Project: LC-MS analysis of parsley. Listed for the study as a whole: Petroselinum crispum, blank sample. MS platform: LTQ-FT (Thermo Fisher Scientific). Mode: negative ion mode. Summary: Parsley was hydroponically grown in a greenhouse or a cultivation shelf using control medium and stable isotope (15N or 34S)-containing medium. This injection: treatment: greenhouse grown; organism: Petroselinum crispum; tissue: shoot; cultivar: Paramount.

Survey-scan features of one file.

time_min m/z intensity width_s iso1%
45.72 1361.2963 2.1e4 9 -
45.72 1085.3373 2.0e4 9 -
45.72 469.1509 2.0e4 18 -
45.72 881.1776 1.9e4 11 -
45.72 845.0863 1.8e4 56 -
45.72 413.1460 1.8e4 15 -
45.76 1175.3339 8.0e4 13 51
45.76 581.6397 7.2e4 13 -
45.76 526.2442 4.9e4 13 -
45.76 470.1312 4.8e4 13 -
45.76 750.2115 4.3e4 54 -
45.76 480.4750 3.9e4 39 -
45.76 747.0946 3.5e4 67 -
45.76 187.8614 2.9e4 9 -
45.76 939.1960 2.7e4 9 -
45.76 939.3272 2.3e4 11 -
45.76 939.3393 2.2e4 9 -
45.76 442.0461 2.0e4 30 -
45.79 1409.4251 9.1e4 11 63
45.79 829.2786 8.3e4 16 43
45.79 612.6511 5.0e4 52 -
45.79 650.0595 5.0e4 26 -
45.79 815.2529 4.6e4 11 27
45.79 469.1191 4.5e4 9 36
45.79 480.4949 4.2e4 30 -
45.79 881.2674 3.9e4 16 47
45.79 1127.6509 3.5e4 31 -
45.79 480.4839 3.3e4 15 45
45.79 552.5545 3.2e4 26 -
45.79 442.0384 2.7e4 32 -
45.79 1259.2970 2.6e4 13 -
45.79 1125.8855 2.4e4 67 -
45.79 409.3033 2.3e4 30 -
45.79 1134.4129 2.3e4 11 -
45.79 479.8533 2.3e4 58 -
45.79 559.4541 2.3e4 26 -
45.79 469.1482 2.3e4 18 -
45.79 881.2788 2.1e4 15 -
45.79 966.1322 2.0e4 48 -
45.79 671.9683 1.9e4 33 -
45.79 356.4907 1.8e4 28 -
45.83 843.1049 6.6e4 54 -
45.83 964.8360 5.4e4 76 -
45.83 469.1247 5.4e4 28 -
45.83 614.7457 5.0e4 58 -
45.83 962.2547 5.0e4 76 -
45.83 933.3613 5.0e4 15 64
45.83 967.4318 4.7e4 52 -
45.83 480.4704 4.4e4 18 -
45.83 1229.2873 4.2e4 9 -
45.83 480.4624 4.1e4 52 -
45.83 1387.3473 4.1e4 7 -
45.83 516.9766 3.9e4 62 -
45.83 562.0768 3.9e4 62 -
45.83 1124.1264 3.8e4 72 -
45.83 1122.3719 3.3e4 26 -
45.83 481.1373 3.0e4 54 -
45.83 610.5709 2.9e4 62 -
45.83 846.0803 2.9e4 54 85
45.83 442.0330 2.6e4 42 -
45.83 675.7561 2.6e4 82 -
45.83 483.7259 2.6e4 56 -
45.83 839.1704 2.4e4 56 -
45.83 381.0649 2.3e4 20 -
45.83 615.7984 2.3e4 48 -
45.83 1075.3321 2.2e4 9 -
45.83 518.4672 2.1e4 60 -
45.83 356.4807 2.1e4 18 -
45.83 334.8725 2.0e4 15 -
45.83 334.8768 2.0e4 36 -
45.83 1133.4089 2.0e4 11 -
45.83 663.2673 2.0e4 13 -
45.83 356.4771 2.0e4 18 -
45.83 409.2865 1.9e4 83 -
45.87 581.6237 6.5e4 27 -
45.87 650.0462 6.2e4 20 -
45.87 526.2279 5.7e4 15 -
45.87 1286.8407 5.0e4 9 -
45.87 1315.8613 4.9e4 7 -
45.87 690.6710 4.7e4 20 -
45.87 736.7144 4.7e4 20 -
45.87 613.9349 4.4e4 22 -
45.87 875.3197 4.3e4 13 32
45.87 1381.2942 4.1e4 32 -
45.87 677.0284 3.9e4 65 -
45.87 552.5435 3.7e4 36 -
45.87 1105.0507 3.5e4 32 -
45.87 850.0493 3.0e4 30 -
45.87 973.3938 2.8e4 11 -
45.87 518.8412 2.6e4 62 -
45.87 409.2912 2.6e4 28 -
45.87 789.3365 2.4e4 15 -
45.87 502.3113 2.2e4 32 -
45.87 920.8836 1.9e4 32 -
45.87 1227.8258 1.9e4 35 -
45.87 463.2191 1.8e4 9 -
45.90 769.1910 8.0e4 31 66
45.90 409.2953 2.2e4 20 -
45.90 334.8802 2.0e4 18 -
45.90 915.3518 1.9e4 28 -
